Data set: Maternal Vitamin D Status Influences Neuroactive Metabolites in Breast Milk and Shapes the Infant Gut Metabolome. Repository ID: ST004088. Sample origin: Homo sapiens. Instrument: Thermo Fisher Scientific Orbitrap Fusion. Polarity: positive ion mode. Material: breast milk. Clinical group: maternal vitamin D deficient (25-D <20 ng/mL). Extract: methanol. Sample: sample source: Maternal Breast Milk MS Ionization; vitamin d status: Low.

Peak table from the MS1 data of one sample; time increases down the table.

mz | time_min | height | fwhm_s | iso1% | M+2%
121.966 | 30.97 | 2.9e4 | 110 | - | -
129.055 | 30.97 | 2.8e4 | 8 | - | -
550.628 | 30.97 | 2.6e4 | 3 | - | -
171.149 | 30.97 | 2.3e4 | 46 | - | -
132.102 | 30.97 | 2.0e4 | 6 | - | -
545.423 | 30.97 | 2.0e4 | 6 | - | -
522.597 | 30.97 | 1.9e4 | 4 | 47 | -
473.384 | 30.97 | 1.5e4 | 6 | 28 | -
434.301 | 30.97 | 1.4e4 | 12 | - | -
616.467 | 30.97 | 1.3e4 | 2 | - | -
284.295 | 30.97 | 1.2e4 | 6 | - | -
234.097 | 30.97 | 1.2e4 | 15 | - | -
118.086 | 30.97 | 1.1e4 | 5 | - | -
194.154 | 30.97 | 1.1e4 | 7 | - | -
481.262 | 30.98 | 1.3e4 | 11 | - | -
111.020 | 30.98 | 9.2e4 | 5 | - | -
139.988 | 31.01 | 6.6e4 | 17 | - | -
111.020 | 31.05 | 7.2e4 | 3 | - | -
111.020 | 31.08 | 8.3e4 | 4 | - | -
100.510 | 31.08 | 1.8e4 | 5 | - | -
163.133 | 31.10 | 1.2e4 | 10 | - | -
146.980 | 31.12 | 8.5e4 | 5 | - | -
129.055 | 31.12 | 3.1e4 | 4 | - | -
111.020 | 31.15 | 8.2e4 | 3 | - | -
146.980 | 31.18 | 9.3e4 | 2 | - | -
112.018 | 31.18 | 4.2e4 | 10 | - | -
129.055 | 31.18 | 3.5e4 | 10 | - | -
147.065 | 31.18 | 2.6e4 | 26 | - | -
473.384 | 31.18 | 1.9e4 | 2 | - | -
500.422 | 31.18 | 1.4e4 | 4 | - | -
139.988 | 31.22 | 6.2e4 | 5 | - | -
371.301 | 31.24 | 2.0e4 | 4 | - | -
100.510 | 31.24 | 1.8e4 | 12 | - | -
603.482 | 31.26 | 8.2e4 | 5 | - | -
543.408 | 31.26 | 3.5e4 | 5 | - | -
336.326 | 31.26 | 2.9e4 | 5 | - | -
639.555 | 31.26 | 2.0e4 | 4 | - | -
434.301 | 31.26 | 1.9e4 | 3 | - | -
577.395 | 31.26 | 1.9e4 | 5 | - | -
533.387 | 31.26 | 1.6e4 | 2 | - | -
